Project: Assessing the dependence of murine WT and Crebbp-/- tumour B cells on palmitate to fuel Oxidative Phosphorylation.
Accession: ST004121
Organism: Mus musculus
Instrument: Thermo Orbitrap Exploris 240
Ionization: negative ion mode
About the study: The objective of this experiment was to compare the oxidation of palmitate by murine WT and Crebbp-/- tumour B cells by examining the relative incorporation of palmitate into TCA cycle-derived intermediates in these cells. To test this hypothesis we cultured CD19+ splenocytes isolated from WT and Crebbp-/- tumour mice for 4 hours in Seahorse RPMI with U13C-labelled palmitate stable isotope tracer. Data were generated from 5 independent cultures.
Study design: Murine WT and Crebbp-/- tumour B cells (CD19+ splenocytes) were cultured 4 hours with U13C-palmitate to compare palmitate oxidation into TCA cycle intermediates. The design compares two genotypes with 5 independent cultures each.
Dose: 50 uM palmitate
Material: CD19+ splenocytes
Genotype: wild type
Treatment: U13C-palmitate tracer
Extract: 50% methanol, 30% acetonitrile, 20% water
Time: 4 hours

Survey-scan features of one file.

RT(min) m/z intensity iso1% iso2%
9.66 639.783 4.1e4 - -
9.66 265.148 4.0e4 - -
9.68 116.929 3.0e5 - -
9.68 623.970 1.2e5 - -
9.68 654.764 4.1e4 - -
9.68 512.834 3.6e4 - -
9.69 308.057 6.9e5 - -
9.69 518.820 5.5e4 - -
9.69 752.740 4.8e4 - -
9.69 437.177 3.7e4 - -
9.71 136.991 8.6e4 - -
9.71 548.805 7.7e4 - -
9.71 574.798 5.7e4 - -
9.71 620.931 4.8e4 - -
9.71 460.028 4.7e4 - -
9.71 643.944 4.7e4 - -
9.72 406.005 7.2e4 - -
9.72 408.011 6.3e4 - -
9.74 500.972 3.2e5 20 18
9.74 474.813 1.2e5 - -
9.74 598.949 5.7e4 - -
9.75 216.928 7.1e5 - -
9.75 197.895 5.2e5 - -
9.75 198.918 2.7e5 - -
9.75 362.051 2.0e5 - -
9.75 226.987 8.4e4 - -
9.75 409.145 7.3e4 - -
9.75 425.080 5.4e4 - -
9.77 194.906 6.4e5 - -
9.77 274.872 4.3e5 - -
9.77 178.884 3.7e5 - -
9.77 354.838 2.2e5 - -
9.77 434.864 1.8e5 - -
9.77 511.005 1.4e5 - -
9.77 275.872 7.0e4 - -
9.79 280.910 5.4e4 - -
9.79 545.968 4.8e4 - -
9.79 198.992 4.2e4 - -
9.79 412.857 3.7e4 - -
9.80 352.890 1.8e5 - -
9.80 625.934 5.1e4 - -
9.82 603.966 3.7e5 11 -
9.82 527.958 1.5e5 - -
9.82 259.022 8.4e4 - -
9.82 821.901 4.2e4 - -
9.83 91.022 5.1e5 - -
9.83 701.942 1.2e5 - -
9.83 543.935 7.0e4 - -
9.83 356.999 5.8e4 - -
9.83 570.788 4.0e4 - -
9.85 394.846 2.7e5 12 -
9.85 625.948 1.6e5 - -
9.85 263.475 7.6e4 - -
9.85 739.889 6.6e4 - -
9.85 298.047 5.2e4 - -
9.86 197.895 7.4e5 - -
9.86 178.884 3.4e5 - -
9.86 194.901 3.1e5 - -
9.86 354.839 2.4e5 - -
9.86 273.883 8.1e4 - -
9.86 641.912 7.3e4 - -
9.86 652.046 6.4e4 - -
9.86 645.922 4.1e4 - -
9.86 118.918 3.9e4 - -
9.88 272.883 3.5e5 - -
9.88 195.906 2.3e5 - -
9.88 184.986 2.0e5 - -
9.88 198.893 1.8e5 - -
9.88 723.925 1.1e5 - -
9.88 168.981 8.5e4 - -
9.88 554.823 5.6e4 - -
9.88 325.520 4.0e4 - -
9.89 309.061 7.4e4 - -
9.89 332.891 6.6e4 - -
9.89 232.902 5.7e4 - -
9.91 296.869 7.6e4 - -
9.91 374.847 6.4e4 - -
9.91 214.883 5.7e4 - -
9.91 742.068 4.0e4 - -
9.92 255.913 1.0e5 - -
9.92 256.910 6.8e4 - -
9.92 392.857 5.9e4 - -
9.92 272.924 5.1e4 - -
9.92 118.999 4.9e4 - -
9.94 236.903 4.8e5 - -
9.94 525.993 1.2e5 - -
9.94 527.970 8.0e4 - -
9.94 310.053 4.0e4 - -
9.94 316.877 3.8e4 - -
9.96 314.880 5.1e5 - -
9.96 450.829 9.7e4 - -
9.97 336.888 1.9e5 - -
9.97 356.861 1.2e5 - -
9.97 358.887 5.4e4 - -
9.97 315.880 4.6e4 - -
9.97 256.917 4.1e4 - -
9.97 645.953 4.0e4 - -
9.99 276.895 7.5e4 - -
10.00 96.968 1.4e5 - -
10.00 476.820 5.7e4 - -
10.00 472.811 4.3e4 - -
10.00 743.929 3.8e4 - -
10.02 428.016 1.5e5 - -
10.02 200.943 4.3e4 - -
10.07 402.011 1.2e5 - -
10.07 334.871 4.2e4 - -
10.08 387.035 7.1e5 10 5
10.08 387.044 2.7e5 14 -
10.08 271.057 1.7e5 - -
10.08 196.923 8.2e4 - -
10.08 447.011 5.4e4 - -
10.10 289.068 6.5e5 13 -
10.10 314.871 5.5e4 - -
10.10 456.846 5.3e4 - -
10.10 292.914 4.3e4 - -
10.11 118.952 1.7e5 - -
10.11 98.967 1.3e5 - -
10.13 236.023 1.4e5 - -
10.13 220.900 3.7e4 - -
10.14 79.957 3.7e4 - -
10.18 232.893 1.4e5 - -
10.19 195.906 5.5e5 - -
10.19 197.895 4.4e5 - -
10.19 178.884 2.6e5 - -
10.19 350.860 2.1e5 - -
10.19 352.851 2.1e5 - -
10.19 275.872 1.9e5 - -
10.19 192.911 1.6e5 - -
10.19 354.838 1.1e5 - -
10.19 198.893 9.4e4 - -
10.19 428.838 7.4e4 - -
10.19 430.829 4.4e4 - -
10.21 96.971 4.2e4 - -
10.22 88.988 3.4e5 - -
10.22 611.145 1.1e5 29 -
10.22 228.921 7.6e4 - -
10.22 186.965 6.1e4 - -
10.22 588.075 4.5e4 - -
10.24 330.902 1.2e5 - -
10.24 180.981 5.6e4 - -
10.24 396.854 4.3e4 - -
10.24 348.912 3.9e4 - -
10.25 252.924 3.0e5 - -
10.25 234.914 2.0e5 - -
10.25 238.910 1.6e5 - -
10.25 312.891 1.3e5 - -
10.25 390.981 5.1e4 - -
10.25 288.950 4.0e4 - -
10.27 165.041 3.5e5 - -
10.27 209.030 2.2e5 - -
10.27 200.986 1.1e5 - -
10.28 138.971 3.2e5 - -
10.28 310.871 3.8e4 - -
10.28 244.952 3.8e4 - -
10.30 166.975 9.4e4 - -
10.30 247.057 3.9e4 - -
10.32 348.902 2.9e5 18 -
10.32 264.942 1.4e5 - -
10.32 350.892 8.1e4 - -
10.33 196.885 2.2e5 - -
10.33 273.883 4.4e4 - -
10.35 252.915 3.0e5 - -
10.35 236.893 1.0e5 - -
10.35 175.937 9.5e4 - -
10.35 406.025 7.1e4 - -
10.35 176.917 3.9e4 - -
10.35 255.903 3.7e4 - -
10.36 254.904 5.1e5 - -
10.36 216.919 3.6e5 - -
10.36 98.956 3.3e5 - -
10.36 196.923 3.1e5 - -
10.36 216.909 2.9e5 - -
10.36 308.048 2.6e5 - -
10.36 272.914 2.3e5 - -
10.36 314.896 2.1e5 - -
10.36 336.878 1.1e5 - -
10.36 232.884 7.4e4 - -
10.36 332.881 7.3e4 - -
10.36 98.964 7.3e4 - -
10.36 118.942 7.2e4 - -
10.36 288.987 7.1e4 - -
10.36 434.854 7.0e4 - -
10.36 196.932 6.7e4 - -
10.36 428.838 5.4e4 - -
10.36 97.960 5.2e4 - -
10.36 195.927 5.0e4 - -
10.36 336.869 4.9e4 - -
10.36 352.843 4.6e4 - -
10.36 454.829 4.6e4 - -
10.36 450.819 4.0e4 - -
10.36 406.015 3.7e4 - -
10.36 306.998 3.7e4 - -
10.38 175.016 3.3e5 - -
10.38 238.901 7.8e4 - -
10.38 330.861 7.4e4 - -
10.38 428.007 7.0e4 - -
10.38 334.870 6.0e4 - -
10.38 525.983 5.1e4 - -
10.38 271.925 4.0e4 - -
10.39 270.925 3.2e5 - -
